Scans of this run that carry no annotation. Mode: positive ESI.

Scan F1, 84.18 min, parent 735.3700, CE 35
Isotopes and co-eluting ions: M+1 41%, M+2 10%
263.219  12 | 427.258  12 | 476.423  17 | 485.184  20 | 491.324  11 | 507.187  27 | 508.394  14 | 555.362  11 | 572.554  16 | 600.627  41 | 605.593  24 | 613.995  19 | 631.442  11 | 641.525  11 | 642.451  18 | 643.165  14 | 659.585  12 | 691.473  29 | 702.109  12 | 703.453  11 | 716.610  36 | 717.431  100

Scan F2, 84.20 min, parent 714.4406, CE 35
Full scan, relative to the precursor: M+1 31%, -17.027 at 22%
361.725  11 | 386.271  12 | 495.062  18 | 505.988  11 | 517.405  34 | 521.532  10 | 537.887  11 | 544.557  16 | 558.233  10 | 614.236  10 | 616.523  28 | 643.711  41 | 661.620  17 | 668.372  25 | 669.551  9 | 678.685  17 | 679.662  15 | 686.775  18 | 687.852  19 | 695.731  34 | 696.472  100 | 697.157  28

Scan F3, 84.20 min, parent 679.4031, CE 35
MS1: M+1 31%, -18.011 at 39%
257.214  11 | 307.251  8 | 337.329  11 | 369.355  9 | 391.166  7 | 496.694  7 | 499.467  14 | 515.995  8 | 517.554  28 | 519.438  88 | 520.559  46 | 535.310  9 | 537.400  26 | 547.478  7 | 549.651  9 | 605.603  8 | 612.706  8 | 619.440  9 | 635.263  11 | 643.494  27 | 660.414  38 | 661.483  100

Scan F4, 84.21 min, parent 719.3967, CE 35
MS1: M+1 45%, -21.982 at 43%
469.388  26 | 491.416  100

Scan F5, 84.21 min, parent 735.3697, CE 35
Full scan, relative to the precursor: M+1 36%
406.307  16 | 462.737  15 | 465.512  14 | 485.093  25 | 492.752  14 | 507.263  73 | 572.467  12 | 600.529  10 | 601.465  12 | 609.005  11 | 634.817  18 | 642.651  25 | 661.697  16 | 662.510  10 | 675.506  17 | 676.778  11 | 689.494  11 | 692.491  11 | 699.734  15 | 707.541  10 | 716.720  92 | 717.567  100

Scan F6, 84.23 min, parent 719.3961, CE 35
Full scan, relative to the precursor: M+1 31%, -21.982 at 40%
469.333  26 | 491.385  100

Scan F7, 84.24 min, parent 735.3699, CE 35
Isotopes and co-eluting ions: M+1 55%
287.100  11 | 289.055  11 | 350.222  10 | 365.096  11 | 469.257  10 | 479.350  15 | 485.279  15 | 507.272  60 | 563.294  21 | 578.508  12 | 582.657  13 | 594.410  11 | 599.286  11 | 600.433  27 | 601.505  14 | 620.470  10 | 642.584  16 | 689.496  10 | 691.409  38 | 702.521  15 | 716.406  56 | 717.538  100

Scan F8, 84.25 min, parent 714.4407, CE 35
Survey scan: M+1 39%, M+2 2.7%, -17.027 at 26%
418.958  17 | 429.060  16 | 491.343  17 | 496.388  14 | 503.975  16 | 517.490  32 | 547.323  13 | 549.212  13 | 563.313  19 | 575.655  16 | 579.707  29 | 585.497  18 | 589.891  19 | 597.297  21 | 621.802  13 | 629.468  23 | 654.706  15 | 669.165  21 | 679.507  23 | 696.174  18 | 697.058  100 | 698.274  29

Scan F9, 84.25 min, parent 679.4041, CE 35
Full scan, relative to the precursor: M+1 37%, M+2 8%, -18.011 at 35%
309.367  14 | 377.297  10 | 427.256  19 | 467.911  10 | 490.390  10 | 500.496  9 | 517.561  39 | 518.333  13 | 519.294  21 | 520.495  100 | 521.561  28 | 523.610  10 | 538.057  10 | 618.335  14 | 619.554  11 | 625.596  10 | 634.258  11 | 644.492  14 | 657.014  10 | 661.397  91 | 662.365  70 | 663.071  11

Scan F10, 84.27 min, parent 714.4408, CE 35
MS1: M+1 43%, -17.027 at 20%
347.016  11 | 405.266  12 | 451.656  12 | 517.722  21 | 519.545  15 | 527.357  13 | 531.322  16 | 535.824  11 | 540.100  18 | 543.555  26 | 557.603  15 | 560.801  10 | 565.044  11 | 625.585  11 | 643.298  16 | 655.569  13 | 660.825  13 | 662.002  14 | 665.801  16 | 669.422  18 | 696.573  48 | 697.465  100

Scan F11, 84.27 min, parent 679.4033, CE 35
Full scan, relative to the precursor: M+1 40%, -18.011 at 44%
257.005  10 | 258.262  9 | 337.301  9 | 438.990  9 | 457.982  11 | 517.610  22 | 518.670  20 | 520.386  100 | 521.479  17 | 537.465  8 | 538.618  16 | 539.531  9 | 547.516  12 | 590.327  13 | 598.627  9 | 607.852  9 | 608.664  11 | 618.496  13 | 643.577  15 | 650.150  10 | 661.436  77 | 662.459  47

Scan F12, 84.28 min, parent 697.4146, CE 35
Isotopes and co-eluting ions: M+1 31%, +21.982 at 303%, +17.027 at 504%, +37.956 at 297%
249.020  14 | 263.263  11 | 299.111  11 | 311.122  15 | 387.290  24 | 417.156  11 | 448.367  12 | 497.580  18 | 498.803  10 | 505.480  16 | 521.290  10 | 524.657  19 | 525.676  14 | 531.429  12 | 563.541  10 | 565.468  12 | 650.718  12 | 661.577  16 | 664.518  17 | 665.570  17 | 678.491  21 | 679.374  100

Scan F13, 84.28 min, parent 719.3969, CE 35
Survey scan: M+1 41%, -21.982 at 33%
469.326  27 | 470.257  7 | 491.339  100 | 492.374  30

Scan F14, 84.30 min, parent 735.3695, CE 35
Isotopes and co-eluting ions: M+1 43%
299.265  10 | 383.388  13 | 394.237  12 | 426.692  15 | 481.494  10 | 484.378  15 | 485.263  21 | 486.258  11 | 497.894  10 | 507.367  64 | 526.405  10 | 539.284  11 | 541.650  12 | 574.460  12 | 602.392  11 | 608.497  10 | 661.435  11 | 691.513  16 | 692.599  29 | 707.260  10 | 717.662  100 | 718.494  19

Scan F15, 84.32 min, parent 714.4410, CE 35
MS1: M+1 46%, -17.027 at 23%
347.418  15 | 426.481  16 | 515.194  15 | 517.478  27 | 518.193  15 | 527.559  14 | 553.518  14 | 557.353  25 | 585.315  21 | 598.865  13 | 601.800  19 | 603.513  18 | 626.495  14 | 643.702  14 | 655.722  21 | 661.923  33 | 669.556  24 | 670.566  13 | 678.962  15 | 679.628  26 | 696.852  100 | 697.585  75

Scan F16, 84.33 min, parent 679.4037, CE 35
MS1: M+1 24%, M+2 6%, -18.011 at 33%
239.111  14 | 257.090  7 | 325.312  7 | 333.162  7 | 341.005  12 | 355.276  7 | 409.293  7 | 491.316  7 | 507.057  8 | 517.457  14 | 519.368  22 | 520.497  100 | 521.487  34 | 536.849  12 | 538.911  7 | 539.627  10 | 607.990  9 | 626.606  10 | 636.334  7 | 644.434  22 | 661.500  57 | 662.659  49

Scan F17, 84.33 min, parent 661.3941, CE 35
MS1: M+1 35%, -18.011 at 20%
209.092  17 | 211.200  47 | 285.183  40 | 289.234  21 | 301.152  18 | 307.308  30 | 341.288  39 | 355.178  32 | 359.266  21 | 411.384  39 | 433.429  23 | 443.377  28 | 469.245  19 | 499.315  55 | 517.449  88 | 551.537  18 | 587.507  33 | 607.437  26 | 615.337  18 | 625.407  73 | 642.888  75 | 643.517  100

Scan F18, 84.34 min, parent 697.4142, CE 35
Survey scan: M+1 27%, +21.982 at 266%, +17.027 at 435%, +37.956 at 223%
380.281  12 | 416.788  11 | 423.266  11 | 487.352  11 | 503.372  19 | 505.010  12 | 525.550  31 | 549.878  11 | 567.194  16 | 608.696  12 | 611.629  14 | 613.374  16 | 619.636  11 | 633.649  20 | 634.433  14 | 638.722  12 | 651.366  15 | 665.193  13 | 674.520  14 | 678.540  45 | 679.685  100 | 682.221  11

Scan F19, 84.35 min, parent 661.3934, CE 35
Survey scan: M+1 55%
211.200  39 | 216.751  8 | 267.219  15 | 285.167  15 | 301.352  10 | 307.291  13 | 323.252  18 | 341.262  12 | 355.255  19 | 359.162  10 | 389.415  9 | 411.240  9 | 413.442  9 | 415.342  18 | 433.383  14 | 499.425  57 | 517.517  38 | 583.649  13 | 603.452  10 | 625.500  48 | 642.304  10 | 643.334  100

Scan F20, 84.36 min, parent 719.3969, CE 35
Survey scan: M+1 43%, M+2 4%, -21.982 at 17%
469.320  28 | 470.365  7 | 491.360  100 | 492.357  28

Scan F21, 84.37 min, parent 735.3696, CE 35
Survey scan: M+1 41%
327.308  15 | 367.365  13 | 368.307  14 | 485.431  26 | 507.344  67 | 508.056  14 | 517.606  19 | 527.347  19 | 548.455  17 | 564.405  13 | 567.634  22 | 583.421  19 | 602.426  17 | 621.735  17 | 675.579  26 | 679.732  16 | 691.293  25 | 705.734  17 | 712.769  18 | 717.542  98 | 718.555  100 | 719.654  16

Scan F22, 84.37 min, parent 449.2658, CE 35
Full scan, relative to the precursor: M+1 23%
169.067  5 | 245.294  4 | 263.263  6 | 337.340  100 | 388.677  4 | 403.406  5 | 413.264  7 | 430.500  13 | 431.251  52

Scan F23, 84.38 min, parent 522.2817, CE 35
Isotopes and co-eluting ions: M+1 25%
184.056  5 | 337.297  100 | 503.452  19 | 504.350  15

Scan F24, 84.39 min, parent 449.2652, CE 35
169.089  10 | 245.172  6 | 337.304  100 | 389.157  5 | 431.097  60

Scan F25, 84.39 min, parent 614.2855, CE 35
258.326  15 | 341.219  16 | 398.412  22 | 425.170  21 | 469.541  20 | 486.107  21 | 509.465  21 | 512.716  18 | 522.390  15 | 528.876  15 | 539.354  16 | 553.553  24 | 554.433  21 | 573.233  24 | 577.535  26 | 578.410  22 | 581.367  24 | 590.960  14 | 595.490  100 | 596.327  87 | 597.989  16 | 604.740  23

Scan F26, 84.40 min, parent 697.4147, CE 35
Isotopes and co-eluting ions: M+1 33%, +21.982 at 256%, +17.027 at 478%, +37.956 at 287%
253.248  14 | 317.189  8 | 361.364  12 | 391.338  7 | 471.183  11 | 502.416  8 | 521.086  9 | 523.136  8 | 526.612  16 | 609.493  20 | 612.429  11 | 618.848  9 | 621.541  8 | 629.672  8 | 637.415  10 | 639.382  8 | 651.023  9 | 662.756  13 | 667.399  9 | 674.183  14 | 678.415  41 | 679.391  100

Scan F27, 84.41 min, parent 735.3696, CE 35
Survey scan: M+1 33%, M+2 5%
474.056  12 | 485.507  16 | 490.532  11 | 491.447  11 | 507.293  27 | 543.944  21 | 564.521  13 | 593.512  24 | 609.384  12 | 633.623  16 | 636.609  13 | 648.741  21 | 675.705  17 | 681.839  14 | 686.695  12 | 690.661  12 | 691.807  24 | 699.739  28 | 704.759  12 | 713.207  16 | 717.491  100 | 718.546  54

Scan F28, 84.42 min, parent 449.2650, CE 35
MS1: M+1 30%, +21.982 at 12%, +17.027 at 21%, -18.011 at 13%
169.056  15 | 263.312  7 | 267.028  6 | 337.402  100 | 351.342  4 | 391.281  5 | 395.477  5 | 403.301  7 | 413.393  6 | 430.404  13 | 431.331  77

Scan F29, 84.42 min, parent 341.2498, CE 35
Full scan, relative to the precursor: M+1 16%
121.032  5 | 135.072  6 | 217.086  4 | 243.227  10 | 323.237  100

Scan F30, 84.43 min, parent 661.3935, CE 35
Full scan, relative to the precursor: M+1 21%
193.171  9 | 210.986  18 | 307.345  12 | 323.315  11 | 341.196  8 | 411.247  21 | 429.398  11 | 433.405  15 | 467.773  8 | 497.561  9 | 499.532  21 | 515.514  9 | 517.479  52 | 533.472  14 | 553.198  9 | 567.492  12 | 587.368  14 | 607.539  11 | 615.656  9 | 625.149  51 | 642.914  42 | 643.647  100

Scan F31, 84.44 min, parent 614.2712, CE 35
283.150  11 | 311.999  10 | 321.338  8 | 327.180  7 | 337.361  8 | 345.137  10 | 397.248  7 | 413.365  8 | 441.983  8 | 451.475  8 | 511.430  8 | 539.709  11 | 542.438  13 | 552.122  7 | 567.712  9 | 577.568  22 | 578.535  8 | 581.794  19 | 585.090  9 | 591.820  8 | 595.494  100 | 596.422  41

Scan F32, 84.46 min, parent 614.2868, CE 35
277.244  10 | 349.344  9 | 385.355  7 | 449.085  9 | 450.495  18 | 483.401  8 | 485.717  8 | 515.323  13 | 526.543  9 | 553.497  16 | 554.160  14 | 554.961  9 | 567.435  19 | 568.838  22 | 578.350  12 | 579.456  11 | 582.087  14 | 584.294  13 | 595.404  100 | 596.437  63 | 597.355  11 | 598.561  8

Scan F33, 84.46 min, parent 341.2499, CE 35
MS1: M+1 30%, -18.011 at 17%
121.091  5 | 135.116  8 | 149.099  4 | 217.141  5 | 243.238  6 | 247.245  8 | 323.222  100

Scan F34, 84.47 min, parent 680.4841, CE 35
257.134  15 | 301.182  17 | 360.226  10 | 369.353  11 | 370.434  11 | 422.467  13 | 424.475  15 | 490.277  12 | 518.530  13 | 519.514  14 | 520.505  43 | 521.365  40 | 539.067  19 | 542.446  12 | 588.342  10 | 631.432  12 | 643.191  15 | 644.574  16 | 661.551  16 | 662.426  100 | 663.341  11 | 671.396  11

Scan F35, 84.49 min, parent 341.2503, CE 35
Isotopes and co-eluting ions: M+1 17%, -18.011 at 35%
121.017  7 | 135.016  5 | 217.193  6 | 243.213  5 | 247.209  8 | 323.314  100

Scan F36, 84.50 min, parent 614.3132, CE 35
238.302  11 | 328.351  12 | 365.329  22 | 376.219  11 | 436.449  13 | 443.418  11 | 503.442  15 | 521.356  29 | 539.467  16 | 541.383  22 | 550.325  15 | 552.688  11 | 554.438  11 | 556.455  12 | 567.499  18 | 577.702  30 | 578.495  23 | 581.953  23 | 595.424  100 | 596.158  70 | 596.851  27 | 597.481  13

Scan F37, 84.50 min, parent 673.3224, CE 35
583.773  5 | 584.525  12 | 585.387  8 | 595.439  19 | 596.485  8 | 600.494  7 | 613.476  7 | 623.438  18 | 629.410  20 | 630.363  17 | 641.510  21 | 655.414  100 | 656.432  10 | 658.519  5

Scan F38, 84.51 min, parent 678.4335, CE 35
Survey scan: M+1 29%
239.176  13 | 257.203  11 | 337.329  20 | 519.506  100 | 537.290  20 | 617.351  5 | 634.678  4 | 660.493  17

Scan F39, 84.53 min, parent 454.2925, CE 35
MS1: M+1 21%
291.250  8 | 313.378  63 | 393.243  6 | 408.174  10 | 412.909  6 | 436.131  100 | 437.013  5

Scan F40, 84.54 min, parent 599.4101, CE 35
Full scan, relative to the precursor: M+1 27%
177.957  6 | 203.169  5 | 209.236  6 | 221.078  41 | 233.170  5 | 247.189  6 | 298.967  6 | 299.805  6 | 347.393  9 | 371.247  7 | 390.773  6 | 419.477  8 | 427.281  8 | 441.470  9 | 507.421  87 | 525.409  6 | 539.367  6 | 553.266  13 | 563.350  17 | 567.216  10 | 580.614  23 | 581.514  100

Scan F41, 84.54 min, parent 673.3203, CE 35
511.436  4 | 584.470  12 | 585.477  8 | 595.377  13 | 596.481  7 | 600.502  7 | 613.470  10 | 623.358  17 | 629.412  23 | 630.459  19 | 641.444  21 | 655.376  100 | 656.472  8 | 658.435  6

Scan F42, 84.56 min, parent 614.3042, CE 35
335.397  14 | 399.337  12 | 405.476  9 | 475.360  17 | 486.356  11 | 491.229  9 | 499.770  11 | 514.178  15 | 516.503  12 | 525.465  11 | 529.567  9 | 535.332  12 | 559.835  10 | 560.876  14 | 567.543  15 | 568.709  17 | 569.370  18 | 573.155  9 | 579.097  15 | 595.556  100 | 596.390  59 | 597.315  15

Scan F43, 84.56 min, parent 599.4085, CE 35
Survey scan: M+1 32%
221.084  44 | 247.268  8 | 281.099  8 | 299.195  14 | 347.253  9 | 391.330  14 | 397.223  8 | 401.357  7 | 427.354  16 | 430.958  18 | 441.401  13 | 443.411  8 | 479.401  13 | 493.477  11 | 506.787  10 | 507.400  100 | 518.055  8 | 543.430  9 | 553.490  8 | 563.505  20 | 580.784  35 | 581.514  82

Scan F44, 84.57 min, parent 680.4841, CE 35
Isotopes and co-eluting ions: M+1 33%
256.212  8 | 301.221  10 | 307.230  9 | 309.355  9 | 397.355  11 | 455.354  9 | 473.398  13 | 487.380  10 | 496.393  45 | 499.233  9 | 519.528  11 | 520.437  28 | 521.555  47 | 524.447  9 | 584.551  9 | 620.874  13 | 633.919  22 | 636.426  13 | 644.449  12 | 661.703  62 | 662.466  100 | 663.483  23

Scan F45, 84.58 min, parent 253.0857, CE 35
122.979  8 | 128.996  15 | 133.175  10 | 151.035  100 | 151.935  12 | 159.001  7 | 169.118  7 | 173.190  6 | 175.199  10 | 183.001  7 | 195.151  7 | 197.092  14 | 207.095  11 | 209.082  5 | 211.162  20 | 212.093  9 | 217.234  22 | 224.152  6 | 225.158  37 | 235.115  65 | 237.288  8 | 238.161  23

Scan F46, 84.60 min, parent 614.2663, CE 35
309.381  10 | 335.120  14 | 347.227  19 | 388.289  15 | 393.373  20 | 453.470  10 | 460.396  11 | 463.372  13 | 470.414  10 | 533.362  11 | 540.516  14 | 541.319  17 | 546.154  11 | 554.646  16 | 560.169  15 | 567.503  22 | 568.425  16 | 573.603  10 | 578.434  22 | 583.435  16 | 595.340  100 | 596.346  53

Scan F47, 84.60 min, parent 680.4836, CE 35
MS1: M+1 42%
278.140  12 | 300.259  8 | 301.238  25 | 337.239  10 | 349.316  9 | 364.180  9 | 411.239  9 | 424.427  13 | 519.632  9 | 520.429  32 | 521.461  29 | 542.075  17 | 606.043  20 | 620.427  34 | 621.412  9 | 631.436  11 | 638.628  18 | 645.380  27 | 648.498  19 | 661.562  12 | 662.441  100 | 663.520  24

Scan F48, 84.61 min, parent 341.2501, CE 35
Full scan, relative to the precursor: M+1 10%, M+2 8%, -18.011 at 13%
163.034  5 | 177.114  6 | 221.177  16 | 245.071  12 | 263.216  4 | 287.218  5 | 324.288  36 | 325.266  100

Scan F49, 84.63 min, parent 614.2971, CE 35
241.236  13 | 311.303  10 | 351.359  11 | 376.408  12 | 385.368  11 | 411.013  11 | 425.394  11 | 441.291  21 | 509.265  14 | 521.651  14 | 528.832  10 | 541.770  11 | 554.169  15 | 563.520  12 | 567.682  10 | 568.575  16 | 572.652  22 | 577.422  12 | 578.582  26 | 586.367  10 | 595.399  100 | 596.436  65

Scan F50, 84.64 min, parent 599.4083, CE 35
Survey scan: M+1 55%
209.152  8 | 221.062  53 | 233.166  8 | 263.122  7 | 299.312  10 | 311.317  10 | 313.253  6 | 361.370  8 | 363.672  6 | 383.425  6 | 387.280  7 | 391.316  17 | 395.082  7 | 419.401  9 | 507.455  84 | 525.419  8 | 536.402  6 | 539.515  7 | 563.466  16 | 567.236  8 | 580.649  34 | 581.494  100

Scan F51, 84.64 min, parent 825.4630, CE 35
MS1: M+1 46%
479.569  26 | 498.231  21 | 501.120  19 | 504.501  18 | 516.781  28 | 521.408  19 | 531.310  25 | 573.542  16 | 586.695  20 | 666.576  26 | 678.212  46 | 683.929  19 | 706.371  23 | 744.280  22 | 745.779  22 | 752.431  47 | 755.742  17 | 771.644  34 | 779.259  52 | 793.178  60 | 807.049  100 | 808.106  31

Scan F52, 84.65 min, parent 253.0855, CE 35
122.894  7 | 128.868  9 | 133.157  6 | 137.144  5 | 147.093  6 | 151.046  100 | 152.071  6 | 161.121  6 | 169.127  7 | 175.053  5 | 193.094  7 | 195.105  12 | 197.136  13 | 209.197  9 | 210.129  7 | 211.158  26 | 217.227  11 | 225.006  41 | 235.188  75 | 236.150  5 | 238.145  22 | 239.128  13

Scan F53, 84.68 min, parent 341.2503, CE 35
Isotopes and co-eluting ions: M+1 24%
163.020  6 | 221.207  17 | 245.183  9 | 263.315  6 | 287.233  6 | 307.274  7 | 324.337  27 | 325.277  100

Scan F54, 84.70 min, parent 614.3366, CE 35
243.287  23 | 306.228  12 | 312.074  14 | 341.291  18 | 351.066  12 | 359.197  17 | 411.154  13 | 503.616  17 | 525.348  12 | 542.533  15 | 554.209  12 | 554.956  12 | 555.589  17 | 560.382  12 | 568.086  44 | 569.379  17 | 570.179  20 | 577.958  20 | 579.476  11 | 595.535  100 | 596.454  91 | 597.355  26

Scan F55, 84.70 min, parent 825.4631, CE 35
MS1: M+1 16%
449.305  67 | 489.141  41 | 507.748  38 | 531.437  41 | 637.437  39 | 662.098  28 | 683.556  64 | 690.556  49 | 691.432  59 | 695.005  62 | 709.503  29 | 727.481  82 | 745.426  39 | 751.416  37 | 766.716  58 | 775.882  43 | 781.362  84 | 783.407  49 | 789.321  59 | 806.569  31 | 807.551  86 | 816.013  100

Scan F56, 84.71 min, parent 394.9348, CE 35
122.834  8 | 147.010  35 | 207.025  7 | 209.035  7 | 223.147  6 | 268.234  8 | 279.200  6 | 283.140  15 | 293.218  13 | 299.363  7 | 331.180  14 | 335.174  23 | 338.252  11 | 348.412  21 | 349.314  10 | 351.208  8 | 353.113  23 | 354.008  6 | 359.189  13 | 364.858  10 | 376.405  55 | 377.303  100

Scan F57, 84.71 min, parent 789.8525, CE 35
243.155  16 | 329.295  14 | 377.335  13 | 395.173  17 | 518.387  14 | 562.423  14 | 592.366  17 | 627.463  13 | 631.689  12 | 636.423  17 | 663.600  12 | 677.616  16 | 699.040  21 | 701.371  18 | 727.512  18 | 733.524  98 | 744.704  15 | 745.625  13 | 753.613  18 | 755.777  28 | 771.419  100 | 772.389  34

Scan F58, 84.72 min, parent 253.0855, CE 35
103.060  6 | 129.004  8 | 150.976  100 | 152.044  12 | 166.972  7 | 169.117  5 | 174.986  7 | 179.169  8 | 183.213  9 | 185.197  11 | 193.132  12 | 195.069  11 | 197.206  25 | 207.216  10 | 209.132  11 | 211.160  17 | 217.178  12 | 223.103  5 | 225.135  27 | 235.114  96 | 238.230  25 | 239.183  10

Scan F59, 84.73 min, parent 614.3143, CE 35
235.177  14 | 330.893  10 | 373.311  15 | 415.758  11 | 452.345  11 | 456.311  10 | 470.262  22 | 479.557  17 | 497.687  19 | 515.214  25 | 521.676  13 | 525.610  9 | 539.157  15 | 542.590  13 | 554.888  13 | 568.285  20 | 577.415  14 | 594.827  23 | 595.511  83 | 596.531  100 | 597.286  16 | 605.509  15

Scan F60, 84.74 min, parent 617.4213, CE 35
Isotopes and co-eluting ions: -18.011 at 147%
211.134  8 | 221.121  30 | 286.263  17 | 357.318  10 | 384.926  7 | 391.339  11 | 397.376  8 | 399.836  7 | 405.367  6 | 425.190  29 | 519.290  12 | 525.522  10 | 537.515  16 | 550.166  6 | 553.742  8 | 559.187  7 | 571.300  7 | 581.441  18 | 582.422  8 | 598.496  32 | 599.458  100 | 608.081  7

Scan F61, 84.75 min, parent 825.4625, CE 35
409.336  32 | 463.474  32 | 506.389  26 | 541.153  29 | 598.802  28 | 625.338  38 | 652.969  51 | 681.515  37 | 683.637  57 | 693.372  45 | 721.599  26 | 724.642  57 | 730.844  40 | 763.906  31 | 767.961  27 | 775.494  34 | 779.744  57 | 782.805  32 | 793.237  31 | 802.263  34 | 806.801  100 | 807.610  59

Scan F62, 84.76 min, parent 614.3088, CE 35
195.071  17 | 303.116  17 | 304.337  13 | 317.336  14 | 411.359  18 | 430.799  13 | 441.458  31 | 483.438  20 | 532.228  21 | 540.496  20 | 553.235  19 | 555.124  23 | 558.403  14 | 567.397  15 | 568.271  16 | 577.698  16 | 578.432  11 | 579.151  17 | 581.759  12 | 595.477  100 | 596.311  84 | 597.178  29

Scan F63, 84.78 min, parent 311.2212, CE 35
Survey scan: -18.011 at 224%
253.257  5 | 275.156  7 | 293.252  100

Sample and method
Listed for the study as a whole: Petroselinum crispum, blank sample
Mass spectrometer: LTQ-FT (Thermo Fisher Scientific)
Run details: organism: Petroselinum crispum; cultivar: Paramount; treatment: cultivation shelf grown; tissue: shoot
Data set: LC-MS analysis of parsley
